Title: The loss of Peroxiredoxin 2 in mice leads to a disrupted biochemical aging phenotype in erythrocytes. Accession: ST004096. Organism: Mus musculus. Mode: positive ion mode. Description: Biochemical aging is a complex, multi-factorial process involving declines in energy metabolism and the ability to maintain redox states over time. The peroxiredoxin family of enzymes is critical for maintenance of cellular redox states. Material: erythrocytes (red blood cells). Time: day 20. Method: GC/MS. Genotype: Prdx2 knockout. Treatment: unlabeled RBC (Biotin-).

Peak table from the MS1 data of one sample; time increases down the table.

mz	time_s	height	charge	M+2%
206.2	954	3.0e5	-	-
253.0	954	8.5e4	-	-
67.0	955	6.6e4	-	-
401.2	955	8.9e4	1	-
133.8	955	6.7e4	-	-
311.3	956	3.1e5	1	25
129.2	956	1.2e5	-	-
71.2	956	7.4e4	-	-
119.3	956	6.9e4	-	-
210.9	956	6.6e4	-	-
97.2	956	8.3e4	-	-
77.0	956	7.3e4	-	-
310.0	956	6.6e4	-	-
355.1	956	2.2e5	1	-
177.1	956	1.0e5	-	-
340.1	956	8.1e4	-	-
329.1	956	7.4e4	1	-
280.3	957	1.3e5	-	-
72.2	957	2.2e5	-	-
118.9	957	9.2e4	-	-
57.2	957	7.6e4	-	-
178.1	957	6.4e4	-	-
96.7	957	6.3e4	-	-
210.2	958	8.9e4	-	-
103.0	958	7.5e4	-	-
134.7	958	9.8e4	-	-
415.1	958	1.1e5	-	-
205.8	958	2.4e5	-	-
326.5	959	1.0e5	-	-
179.1	959	9.0e4	-	-
146.0	959	8.3e4	-	-
190.7	959	1.3e5	-	-
204.5	959	1.2e5	-	-
55.1	959	9.6e4	-	-
194.1	959	8.6e4	-	-
415.3	960	6.7e4	-	-
119.1	960	9.8e4	-	-
145.4	960	7.6e4	-	-
178.1	960	6.9e4	-	-
266.0	960	7.0e4	-	-
268.1	960	6.6e4	-	-
196.8	960	7.1e4	-	-
248.8	961	1.0e5	-	-
71.9	961	6.9e4	-	-
249.1	961	1.2e5	-	-
197.3	961	7.5e4	-	-
210.3	961	1.0e5	-	-
313.3	961	7.8e4	-	-
284.1	961	7.2e4	-	-
195.1	961	6.9e4	-	-
344.1	961	6.5e4	-	-
343.1	962	1.4e5	-	-
430.1	962	9.1e4	-	-
278.9	962	8.0e4	-	-
401.1	962	7.9e4	1	-
146.2	962	1.0e5	-	-
354.9	962	1.2e5	-	-
203.3	962	7.8e4	-	-
204.0	962	7.6e4	-	-
218.9	962	6.3e4	-	-
95.8	962	1.5e5	-	-
323.2	962	6.8e4	-	-
75.2	963	1.5e5	-	-
195.2	963	9.2e4	-	-
222.2	963	7.1e4	-	-
428.9	964	1.7e5	-	-
77.1	964	8.6e4	-	-
279.5	964	7.8e4	-	-
149.2	964	1.0e5	-	-
431.1	964	7.8e4	-	-
205.4	964	1.9e5	-	-
220.7	964	1.0e5	-	-
148.2	965	1.1e5	-	-
190.1	965	8.7e4	-	-
280.3	965	1.1e5	-	-
81.3	965	6.5e4	-	-
132.6	966	1.1e5	-	-
269.2	966	6.8e4	-	-
416.2	966	6.5e4	-	-
205.2	967	1.4e5	-	-
204.4	967	8.0e4	-	-
326.1	967	1.2e5	-	-
266.1	967	7.8e4	-	-
146.6	968	2.2e5	-	-
205.3	968	1.3e5	-	-
264.7	968	7.0e4	-	-
131.2	968	6.7e4	-	-
57.2	968	6.7e4	-	-
340.5	968	1.5e5	-	-
96.8	968	8.0e4	-	-
134.0	968	6.8e4	-	-
95.4	968	1.0e5	-	-
117.0	969	8.8e4	-	-
71.1	969	6.3e4	-	-
205.8	969	1.9e5	-	-
251.2	969	7.6e4	-	-
253.1	969	7.6e4	-	-
267.4	969	7.5e4	-	-
220.3	969	7.1e4	-	-
197.2	969	6.4e4	-	-
69.1	969	6.8e4	-	-
415.1	969	1.1e5	-	-
249.1	970	1.1e5	-	-
324.2	970	8.0e4	-	-
431.2	970	6.4e4	-	-
194.2	970	7.0e4	-	-
96.6	970	1.1e5	-	-
340.6	971	1.6e5	-	-
279.4	971	8.7e4	-	-
251.0	971	8.6e4	-	-
283.1	971	2.2e5	1	-
339.8	971	9.4e4	-	-
136.0	971	7.5e4	-	-
355.2	971	2.0e5	-	-
131.2	971	8.2e4	-	-
357.1	971	7.4e4	-	-
356.1	972	9.5e4	-	-
133.4	972	8.2e4	-	-
59.1	972	9.1e4	-	-
324.1	972	8.2e4	-	-
55.2	972	7.8e4	-	-
326.1	972	9.6e4	-	-
96.9	972	6.4e4	-	-
75.8	973	6.2e4	-	-
205.1	974	1.9e5	-	-
148.1	974	1.5e5	-	-
279.8	974	6.9e4	-	-
269.1	974	6.8e4	-	-
145.3	974	7.5e4	-	-
163.1	974	6.8e4	-	-
190.6	974	1.7e5	-	-
197.0	974	8.5e4	-	-
204.7	974	6.3e4	-	-
96.8	974	7.9e4	-	-
210.2	975	1.1e5	-	-
177.0	975	1.1e5	-	-
132.2	975	6.3e4	-	-
266.2	975	9.8e4	-	-
179.1	975	7.5e4	-	-
203.2	975	6.7e4	-	-
252.8	976	8.5e4	-	-
204.2	976	8.4e4	-	-
95.3	976	7.6e4	-	-
76.9	976	6.7e4	-	-
135.1	976	1.2e5	-	-
221.2	976	1.8e5	-	-
197.2	976	9.6e4	-	-
202.4	976	7.5e4	-	-
105.1	976	6.3e4	-	-
253.2	977	8.6e4	-	-
239.2	977	8.2e4	-	-
118.8	977	8.2e4	-	-
324.7	977	1.1e5	-	-
431.1	977	7.2e4	-	-
205.6	978	2.0e5	-	-
249.1	978	1.1e5	-	-
204.7	978	9.7e4	-	-
219.0	978	6.4e4	-	-
354.8	978	1.1e5	-	-
163.0	978	8.3e4	-	-
220.9	978	1.0e5	-	-
415.1	978	9.4e4	-	-
131.0	978	8.4e4	-	-
252.8	979	9.4e4	-	-
97.0	979	8.6e4	-	-
264.6	979	7.3e4	-	-
340.3	979	1.5e5	-	-
146.4	979	1.4e5	-	-
132.7	979	1.3e5	-	-
222.2	979	7.0e4	-	-
220.2	979	6.6e4	-	-
279.6	980	1.2e5	-	-
204.1	980	6.6e4	-	-
222.1	981	9.9e4	-	-
429.7	981	8.3e4	-	-
328.1	981	6.9e4	-	-
133.9	981	6.7e4	-	-
266.7	981	1.3e5	-	-
401.1	981	8.4e4	-	-
415.2	982	1.2e5	-	-
268.4	982	6.9e4	-	-
77.2	982	7.8e4	-	-
340.1	982	7.1e4	-	-
205.7	982	2.0e5	-	-
96.5	983	1.5e5	-	-
295.2	983	7.7e4	-	-
428.7	983	9.2e4	-	-
132.7	984	1.7e5	-	-
268.1	984	7.6e4	-	-
69.0	984	6.4e4	-	-
128.9	984	1.9e5	-	-
149.1	984	1.3e5	-	-
400.9	984	8.2e4	-	-
163.1	984	6.8e4	-	-
129.2	984	2.1e5	-	-
310.1	984	1.1e5	-	-
430.3	984	9.0e4	-	-
57.1	984	8.1e4	-	-
115.2	984	7.9e4	-	-
135.1	984	1.4e5	1	-
72.0	984	8.2e4	-	-
103.0	984	6.5e4	-	-
279.5	985	9.5e4	-	-
269.1	985	8.3e4	-	-
339.1	985	7.7e4	-	-
95.2	985	6.3e4	-	-
189.7	985	8.2e4	-	-
77.8	985	7.5e4	-	-
72.4	986	2.7e5	-	-
96.9	986	8.7e4	-	-
190.2	986	7.1e4	-	-
503.2	986	7.5e4	-	-
414.5	986	7.3e4	-	-
326.1	987	9.3e4	-	-
176.0	988	9.4e4	-	-
102.9	988	7.3e4	-	-
283.8	988	6.4e4	-	-
340.5	988	2.1e5	-	-
266.2	988	1.1e5	-	-
132.5	988	8.8e4	-	-
197.2	988	8.2e4	-	-
295.1	988	6.5e4	-	-
401.1	988	8.0e4	-	-
219.2	988	7.2e4	-	-
95.2	988	6.6e4	-	-
134.1	988	6.3e4	-	-
325.5	988	1.3e5	-	-
429.2	989	1.6e5	-	-
177.1	989	1.0e5	-	-
354.5	989	6.7e4	-	-
251.1	989	8.3e4	-	-
133.1	989	2.4e5	-	-
131.9	989	6.8e4	-	-
268.0	990	6.8e4	-	-
119.0	990	1.1e5	-	-
280.5	990	1.9e5	-	-
326.4	990	8.4e4	-	-
195.2	990	6.7e4	-	-
89.0	990	6.3e4	-	-
415.2	991	1.1e5	-	-
430.1	991	8.9e4	-	-
205.2	991	1.6e5	-	-
162.9	991	6.3e4	-	-
279.5	991	9.9e4	-	-
190.3	991	8.6e4	-	-
78.3	991	6.3e4	-	-
103.0	991	6.3e4	-	-
328.1	992	8.6e4	-	-
163.3	992	6.7e4	-	-
340.0	992	8.0e4	-	-
149.2	992	1.1e5	-	-
343.6	992	7.9e4	-	-
134.2	992	6.8e4	-	-
146.6	992	2.0e5	-	-
339.0	992	6.8e4	-	-
280.2	993	9.3e4	-	-
177.2	993	7.0e4	-	-
340.7	993	2.2e5	-	-
430.4	993	9.2e4	-	-
95.4	993	1.0e5	-	-
401.0	993	7.2e4	-	-
210.1	994	9.6e4	-	-
91.2	994	8.8e4	-	-
61.1	994	6.3e4	-	-
220.8	994	1.2e5	-	-
194.2	994	6.3e4	-	-
165.0	994	7.0e4	-	-
78.2	994	6.3e4	-	-
249.0	994	1.3e5	-	-
189.3	994	7.9e4	-	-
266.3	994	6.9e4	-	-
284.1	995	6.4e4	-	-
177.4	995	6.5e4	-	-
145.8	995	1.0e5	-	-
71.8	995	7.5e4	-	-
177.0	996	1.2e5	-	-
430.1	996	8.0e4	-	-
146.2	996	6.7e4	-	-
135.1	996	1.2e5	-	-
149.2	996	9.5e4	-	-
95.5	997	9.4e4	-	-
279.9	997	7.2e4	-	-
249.9	997	7.0e4	-	-
280.2	997	1.5e5	-	-
295.2	997	6.5e4	-	-
205.6	997	2.2e5	-	-
251.0	998	9.4e4	-	-
219.2	998	7.4e4	-	-
55.1	998	6.6e4	-	-
324.6	998	9.9e4	-	-
190.2	998	8.0e4	-	-
415.1	998	8.5e4	-	-
311.1	998	6.6e4	-	-
266.3	999	9.9e4	-	-
134.0	999	6.4e4	-	-
344.2	999	6.8e4	-	-
354.7	999	1.1e5	-	-
265.0	1000	1.5e5	-	-
96.4	1000	1.0e5	-	-
176.8	1000	9.9e4	-	-
132.3	1000	7.5e4	-	-
205.0	1000	1.4e5	-	-
503.2	1000	6.9e4	-	-
119.0	1000	7.6e4	-	-
294.9	1000	7.3e4	-	-
179.1	1000	6.9e4	-	-
209.9	1001	9.2e4	-	-
146.5	1001	2.2e5	-	-
429.2	1001	2.1e5	-	-
71.2	1001	6.4e4	-	-
250.5	1001	6.2e4	-	-
401.4	1001	7.6e4	-	-
220.6	1001	6.8e4	-	-
279.2	1002	1.2e5	-	-
210.2	1002	9.6e4	-	-
265.4	1002	1.3e5	-	-
117.1	1002	7.4e4	-	-
203.5	1002	6.7e4	-	-
343.0	1002	1.4e5	-	-
268.1	1002	6.3e4	-	-
280.5	1003	2.0e5	-	-
355.1	1003	1.6e5	-	-
356.0	1003	9.6e4	-	-
324.6	1003	7.5e4	-	-
328.2	1003	6.5e4	-	-
340.3	1003	1.3e5	-	-
339.2	1003	7.7e4	-	-
118.6	1003	7.0e4	-	-
89.0	1003	6.3e4	-	-
59.1	1004	1.0e5	-	-
148.7	1004	9.2e4	-	-
279.0	1004	6.9e4	-	-
72.3	1004	1.5e5	-	-
428.9	1004	1.2e5	-	-
401.1	1004	8.4e4	1	-
325.6	1005	8.4e4	-	-
203.1	1005	7.5e4	-	-
268.1	1005	7.3e4	-	-
267.1	1005	2.1e5	-	-
103.0	1005	7.2e4	-	-
327.9	1005	7.0e4	-	-
279.4	1005	1.3e5	-	-
204.7	1005	8.2e4	-	-
269.2	1006	6.3e4	-	-
204.0	1006	8.6e4	-	-
176.7	1006	7.3e4	-	-
132.8	1006	1.9e5	-	-
190.6	1006	1.1e5	-	-
357.1	1007	7.3e4	1	-
163.0	1007	7.9e4	1	-
146.6	1007	2.5e5	-	-
221.1	1007	1.8e5	-	-
66.1	1007	6.3e4	-	-
145.8	1007	6.6e4	-	-
239.0	1008	7.2e4	-	-
194.2	1008	6.8e4	-	-
117.0	1008	8.6e4	-	-
399.2	1008	7.8e4	-	-
135.1	1008	1.4e5	-	-
194.0	1008	8.0e4	-	-
295.2	1009	7.3e4	-	-
96.1	1009	2.6e5	-	-
415.1	1009	9.0e4	-	-
55.2	1009	6.7e4	-	-
340.4	1010	1.2e5	-	-
72.0	1010	1.1e5	-	-
59.1	1010	9.7e4	-	-
177.0	1010	9.1e4	-	-
190.4	1010	1.2e5	-	-
210.1	1010	7.4e4	-	-
134.1	1010	6.8e4	-	-
219.0	1010	7.4e4	-	-
96.9	1010	7.0e4	-	-
223.1	1011	6.7e4	-	-
429.2	1011	2.1e5	-	-
177.3	1011	7.9e4	-	-
328.3	1011	6.7e4	-	-
430.1	1011	1.0e5	-	-
195.1	1011	8.0e4	-	-
356.1	1011	7.0e4	-	-
339.4	1011	6.3e4	-	-
266.5	1012	1.2e5	-	-
77.1	1012	6.3e4	-	-
283.2	1012	2.1e5	-	-
326.1	1012	9.8e4	-	-
132.1	1012	8.0e4	-	-
340.2	1012	1.5e5	-	-
131.1	1012	7.0e4	-	-
295.2	1012	6.9e4	-	-
279.5	1013	7.7e4	-	-
71.7	1013	6.9e4	-	-
268.9	1013	6.5e4	-	-
146.3	1014	1.3e5	-	-
204.2	1014	9.3e4	-	-
415.0	1014	8.0e4	-	-
280.0	1014	1.0e5	-	-
251.1	1014	9.5e4	-	-
489.2	1014	6.8e4	-	-
69.1	1014	6.3e4	-	-
148.1	1014	1.3e5	-	-
